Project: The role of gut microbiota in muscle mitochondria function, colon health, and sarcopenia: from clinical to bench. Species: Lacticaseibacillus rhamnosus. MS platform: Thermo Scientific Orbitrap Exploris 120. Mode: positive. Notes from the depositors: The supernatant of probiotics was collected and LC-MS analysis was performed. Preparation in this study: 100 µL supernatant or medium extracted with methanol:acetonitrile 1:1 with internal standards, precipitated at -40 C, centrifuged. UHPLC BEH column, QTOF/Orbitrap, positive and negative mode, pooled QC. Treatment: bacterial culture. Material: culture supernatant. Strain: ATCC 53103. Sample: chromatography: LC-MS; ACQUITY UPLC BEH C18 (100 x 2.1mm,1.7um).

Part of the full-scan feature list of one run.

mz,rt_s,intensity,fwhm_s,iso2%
511.4,27,4.0e7,4,-
848.6,27,3.9e7,3,-
531.9,27,3.0e7,2,-
849.1,27,2.8e7,3,-
533.9,27,2.5e7,4,-
826.6,27,2.4e7,3,26
511.9,27,2.0e7,4,-
827.1,27,1.9e7,2,-
879.6,27,1.7e7,3,-
857.6,27,1.5e7,3,-
914.1,27,1.5e7,2,-
835.6,27,1.4e7,4,-
878.6,27,1.3e7,3,-
880.1,27,1.3e7,3,-
856.6,27,1.3e7,4,-
812.6,27,1.1e7,5,-
782.6,27,1.1e7,3,-
891.6,27,1.1e7,5,-
858.1,27,9.6e6,3,-
804.6,27,9.6e6,3,-
850.1,27,9.4e6,3,-
892.1,27,9.3e6,3,-
857.0,27,9.3e6,2,-
104.1,27,9.3e6,2,-
869.6,27,9.2e6,3,-
847.6,27,8.9e6,3,-
805.1,27,8.6e6,3,-
870.1,27,8.5e6,4,-
834.6,27,8.4e6,2,-
1077.3,27,8.2e6,7,-
797.6,27,7.9e6,5,-
110.1,27,7.5e7,3,-
937.2,27,6.1e7,3,-
958.7,27,6.0e7,3,21
914.6,27,5.9e7,3,23
936.7,27,5.8e7,3,15
915.1,27,5.5e7,3,-
619.4,27,3.9e7,3,-
641.4,27,3.1e7,3,-
619.9,27,3.1e7,3,-
641.9,27,2.1e7,3,-
923.6,27,1.8e7,3,-
901.6,27,1.7e7,3,-
922.6,27,1.5e7,3,-
944.6,27,1.5e7,3,-
900.6,27,1.4e7,3,-
901.1,27,1.4e7,3,-
923.1,27,1.3e7,3,-
175.1,27,1.3e7,3,-
935.6,27,1.3e7,3,-
599.4,27,1.2e7,2,-
879.1,27,1.1e7,3,-
913.6,27,1.1e7,3,-
909.6,27,9.7e6,4,-
96.0,27,9.5e6,3,-
887.6,27,9.2e6,3,-
865.6,27,9.0e6,3,-
980.7,28,7.2e7,3,7
981.2,28,7.2e7,3,-
959.2,28,6.7e7,3,5
1003.2,28,6.1e7,3,-
1002.7,28,6.1e7,3,15
663.4,28,3.2e7,2,21
689.8,28,2.8e7,3,-
674.8,28,2.7e7,3,-
674.5,28,2.2e7,3,17
966.7,28,2.1e7,3,-
967.2,28,2.1e7,3,-
945.7,28,2.0e7,3,-
989.7,28,1.9e7,3,-
675.1,28,1.7e7,2,-
663.9,28,1.7e7,2,-
988.7,28,1.6e7,3,-
990.2,28,1.6e7,3,-
945.1,28,1.6e7,4,-
74.1,28,1.6e7,17,-
989.2,28,1.6e7,3,-
685.5,28,1.4e7,3,-
979.7,28,1.4e7,3,-
931.6,28,1.3e7,3,-
957.7,28,1.2e7,3,-
953.7,28,1.2e7,3,-
936.1,28,1.2e7,4,-
659.8,28,1.1e7,3,-
1001.7,28,1.0e7,5,-
975.7,28,1.0e7,4,-
660.1,28,1.0e7,3,-
954.2,28,9.5e6,3,-
806.2,28,9.1e6,5,-
952.7,28,9.1e6,3,-
975.2,28,8.3e6,4,-
932.1,28,8.3e6,4,-
930.6,28,8.1e6,4,-
1024.7,29,5.1e7,3,16
1025.2,29,5.0e7,3,-
704.2,29,4.9e7,3,-
703.8,29,4.5e7,3,7
1047.2,29,4.3e7,3,-
1046.7,29,3.8e7,3,12
689.5,29,3.6e7,3,-
689.1,29,3.3e7,5,-
704.5,29,3.2e7,3,-
1069.2,29,2.6e7,4,-
1068.7,29,2.3e7,4,15
1011.7,29,1.6e7,3,-
1010.7,29,1.5e7,3,-
695.1,29,1.4e7,3,-
1011.2,29,1.4e7,3,-
1033.7,29,1.3e7,3,-
686.0,29,1.3e7,3,-
1033.2,29,1.3e7,3,-
1023.7,29,1.2e7,3,-
1024.2,29,1.2e7,3,-
707.5,29,1.2e7,2,-
718.2,29,1.0e7,3,-
695.5,29,9.8e6,3,-
694.8,29,9.3e6,3,-
680.5,29,9.1e6,3,-
708.0,29,9.1e6,2,-
976.2,29,8.6e6,4,-
695.8,29,8.5e6,3,-
680.1,29,8.5e6,3,-
1032.7,29,8.4e6,7,-
718.8,29,5.3e7,4,-
718.5,29,4.9e7,5,-
733.5,29,4.8e7,5,-
733.2,29,4.1e7,5,-
719.2,29,3.5e7,5,-
709.8,29,1.6e7,5,-
709.5,29,1.1e7,5,-
724.2,29,9.4e6,5,-
797.9,29,9.0e6,7,-
710.2,30,1.3e7,4,-
1090.8,30,1.3e7,9,20
732.8,30,9.7e6,5,-
724.8,30,8.4e6,5,-
195.1,31,6.2e7,3,-
733.8,31,3.2e7,5,-
724.5,31,1.3e7,5,-
1091.3,31,1.2e7,9,-
1113.3,31,8.3e6,11,-
748.2,31,4.0e7,5,-
747.8,31,3.6e7,5,-
748.5,31,3.2e7,5,-
696.4,31,1.7e7,6,-
821.3,31,1.1e7,9,-
151.1,31,1.1e7,3,-
723.8,31,9.0e6,5,-
738.8,31,8.3e6,5,-
239.1,32,9.5e7,3,-
762.9,32,3.4e7,6,-
762.5,32,2.9e7,6,-
763.2,32,2.2e7,7,-
650.4,32,1.3e7,5,-
256.2,32,1.3e7,3,-
821.6,32,1.2e7,12,-
835.9,32,1.1e7,9,-
753.8,32,1.1e7,5,-
836.3,32,1.1e7,9,-
650.9,32,9.7e6,5,-
753.5,32,9.6e6,5,-
824.5,32,9.2e6,9,-
754.2,32,8.9e6,6,-
740.5,32,8.3e6,4,-
836.6,32,8.2e6,11,-
126.1,33,7.1e7,3,-
777.5,33,2.5e7,6,-
777.2,33,2.1e7,6,-
777.9,33,1.9e7,6,-
149.1,33,1.6e7,3,-
850.9,33,8.7e6,10,-
305.2,33,8.5e6,3,-
300.2,34,7.2e7,3,-
283.2,34,6.3e7,3,-
672.4,34,2.4e7,5,-
673.0,34,1.9e7,5,-
791.9,34,1.6e7,7,-
821.9,34,8.0e6,15,-
694.5,35,5.2e7,5,-
695.0,35,3.7e7,5,-
792.2,35,1.9e7,7,-
792.5,35,1.6e7,6,-
806.6,35,1.1e7,16,-
81.0,35,8.9e6,3,-
367.2,35,8.7e6,4,-
384.2,35,8.3e6,5,-
344.2,35,1.3e8,4,-
327.2,35,2.5e7,3,-
411.2,35,1.0e7,4,-
807.2,35,9.6e6,11,-
372.3,35,8.3e6,3,-
716.5,36,8.1e7,5,-
717.0,36,6.4e7,5,-
428.2,36,3.7e7,5,-
806.9,36,1.2e7,13,-
715.5,36,8.0e6,5,-
388.3,37,1.7e8,3,-
371.2,37,1.0e7,4,-
738.5,37,1.1e8,4,-
472.3,37,9.7e7,5,-
739.0,37,8.4e7,5,-
725.5,37,1.2e7,4,-
724.5,37,9.3e6,4,-
726.0,37,8.7e6,4,-
432.3,38,2.3e8,3,4
760.5,38,1.4e8,4,-
761.0,38,1.2e8,4,-
747.5,38,1.7e7,3,-
747.0,38,9.7e6,5,-
437.2,38,9.4e6,4,-
460.3,38,8.7e6,4,-
516.3,39,2.1e8,4,-
782.5,39,1.6e8,5,7
783.0,39,1.4e8,5,-
769.5,39,1.8e7,5,-
770.0,39,1.5e7,4,-
476.3,39,3.4e8,4,4
804.5,39,1.9e8,5,-
805.0,39,1.4e8,5,-
481.3,39,1.7e7,3,-
803.5,39,1.5e7,5,-
768.5,39,1.5e7,5,-
782.0,39,1.3e7,4,-
769.0,39,1.2e7,4,-
746.5,39,1.2e7,5,-
504.3,39,1.1e7,4,-
89.4,39,8.4e6,5,-
560.3,40,3.3e8,4,5
88.1,40,1.9e7,3,-
792.0,40,1.3e7,5,-
755.5,40,8.8e6,5,-
826.5,40,1.5e8,5,-
827.0,40,1.4e8,5,-
791.5,40,2.1e7,5,-
572.0,40,1.6e7,5,-
804.0,40,1.4e7,5,-
790.5,40,1.2e7,6,-
791.0,40,1.1e7,6,-
520.3,41,4.2e8,4,5
525.3,41,2.1e7,4,-
813.5,41,1.9e7,5,-
825.5,41,1.6e7,5,-
814.0,41,1.4e7,5,-
812.5,41,1.3e7,6,-
548.4,41,1.2e7,5,-
813.0,41,1.2e7,6,-
632.4,41,9.3e6,4,-
604.4,42,4.8e8,5,7
848.6,42,1.4e8,5,7
849.1,42,1.2e8,6,-
836.0,42,1.1e7,5,-
564.4,42,4.9e8,5,6
870.6,42,9.4e7,11,7
871.1,42,8.2e7,11,-
569.3,42,1.9e7,5,-
835.5,42,1.5e7,8,-
571.7,42,1.2e7,7,-
592.4,42,1.1e7,5,-
648.4,43,4.4e8,6,8
72.0,43,2.1e7,6,-
586.7,43,1.9e7,8,-
834.5,43,1.3e7,11,-
835.0,43,1.2e7,11,23
587.1,43,1.2e7,7,-
799.5,43,8.8e6,5,-
870.1,43,8.7e6,7,-
170.1,44,1.2e7,5,-
601.1,44,2.9e7,11,-
601.4,44,2.1e7,13,-
586.4,44,1.9e7,7,-
355.2,44,1.6e7,6,-
601.7,45,1.3e7,14,-
869.6,45,8.7e6,10,-
164.1,45,7.9e6,5,-
608.4,46,4.1e8,6,7
692.4,46,4.0e8,7,9
664.4,46,3.1e7,3,-
748.4,46,2.9e7,3,-
613.3,46,1.7e7,5,-
76.9,46,1.7e7,7,-
704.4,46,1.2e7,3,-
708.4,46,1.2e7,3,-
792.5,46,1.0e7,3,-
75.1,46,1.0e7,3,-
636.4,46,8.8e6,7,-
184.1,47,1.6e7,5,-
346.7,47,7.9e6,6,-
652.4,49,4.0e8,6,8
892.6,49,9.6e7,9,6
893.1,49,8.8e7,9,-
914.6,49,7.9e7,9,-
72.5,49,1.8e7,5,-
857.6,49,1.6e7,9,-
680.4,49,1.5e7,3,-
657.4,49,1.2e7,5,-
856.6,49,1.1e7,11,-
857.1,49,1.0e7,9,-
720.4,49,9.7e6,7,22
891.6,49,9.4e6,11,-
880.1,49,8.9e6,10,-
736.4,50,3.7e8,7,10
915.1,50,6.6e7,10,-
377.7,50,4.3e7,8,-
199.1,50,4.2e7,5,-
936.6,50,3.4e7,15,-
615.7,50,3.2e7,14,-
81.8,50,1.6e7,6,-
764.5,50,1.2e7,4,-
858.1,50,1.0e7,10,-
879.6,50,1.0e7,6,-
878.6,50,9.0e6,11,-
938.1,50,8.3e6,15,-
377.2,50,1.2e8,7,-
368.7,50,3.3e7,7,-
369.2,50,1.2e7,5,-
357.2,52,5.4e7,7,-
616.1,52,2.9e7,14,-
348.7,52,2.2e7,6,-
357.7,52,2.1e7,6,-
616.4,52,1.8e7,15,-
349.2,52,8.7e6,7,-
696.4,53,2.6e8,8,9
630.4,53,3.6e7,13,-
77.4,53,1.1e7,8,-
399.7,54,1.1e8,7,-
167.1,54,1.8e7,6,-
391.2,54,1.6e7,8,-
399.2,54,2.6e8,7,-
390.7,54,3.8e7,8,-
630.7,54,3.2e7,13,-
631.1,54,2.1e7,13,-
181.1,54,2.0e7,6,-
276.1,54,1.1e7,5,-
780.5,55,1.7e8,9,11
245.1,55,8.9e7,6,5
937.1,55,3.0e7,15,-
937.6,55,2.0e7,14,-
195.1,55,1.6e7,5,-
212.1,55,1.4e7,5,-
185.1,56,2.5e7,5,-
379.2,57,1.3e8,8,-
379.7,57,5.0e7,8,-
370.7,57,2.8e7,8,-
170.1,57,2.0e7,4,-
740.5,58,1.1e8,7,9
645.1,58,2.7e7,23,-
645.8,58,1.7e7,10,-
824.5,58,7.9e7,8,-
645.4,58,2.9e7,22,-
958.6,58,1.9e7,23,-
421.3,59,2.6e8,8,-
421.8,59,1.1e8,8,-
412.7,59,2.2e7,8,-
371.2,59,1.0e7,9,-
413.2,59,9.7e6,10,-
235.1,60,4.9e8,3,-
111.0,62,2.0e8,3,-
83.0,62,5.5e7,2,-
476.3,62,4.4e7,3,-
498.3,62,4.2e7,3,-
456.3,62,2.7e7,3,-
498.8,62,2.1e7,3,-
476.8,62,1.9e7,3,-
520.3,62,1.0e7,4,-
456.8,62,9.5e6,3,-
553.3,62,9.1e6,5,-
175.1,62,8.9e6,3,-
531.3,62,8.8e6,3,-
235.1,63,9.4e8,5,1
251.1,63,6.8e7,7,-
784.5,64,3.6e7,11,11
959.1,64,1.8e7,21,-
660.4,64,1.6e7,17,-
981.1,64,1.2e7,13,-
392.7,64,1.1e7,11,-
959.6,64,1.1e7,22,-
443.3,65,2.3e8,7,-
401.3,65,1.1e8,11,-
443.8,65,9.8e7,9,-
401.8,65,4.3e7,11,6
868.5,65,3.4e7,10,-
285.1,65,1.5e7,5,-
659.8,66,2.5e7,17,-
434.8,66,1.1e7,9,-
828.5,69,1.9e7,12,-
212.1,69,1.1e7,5,-
423.3,70,9.9e7,11,-
423.8,70,4.3e7,11,-
674.4,70,2.1e7,19,-
74.1,70,1.1e7,13,-
215.1,71,1.3e7,6,-
165.1,71,1.0e7,9,-
245.1,72,2.1e7,7,-
465.3,73,1.7e8,13,-
465.8,73,7.9e7,13,-
660.1,73,2.7e7,17,-
674.8,73,2.3e7,20,-
675.1,73,1.3e7,19,-
377.2,73,1.0e7,10,-
912.5,74,2.3e7,8,-
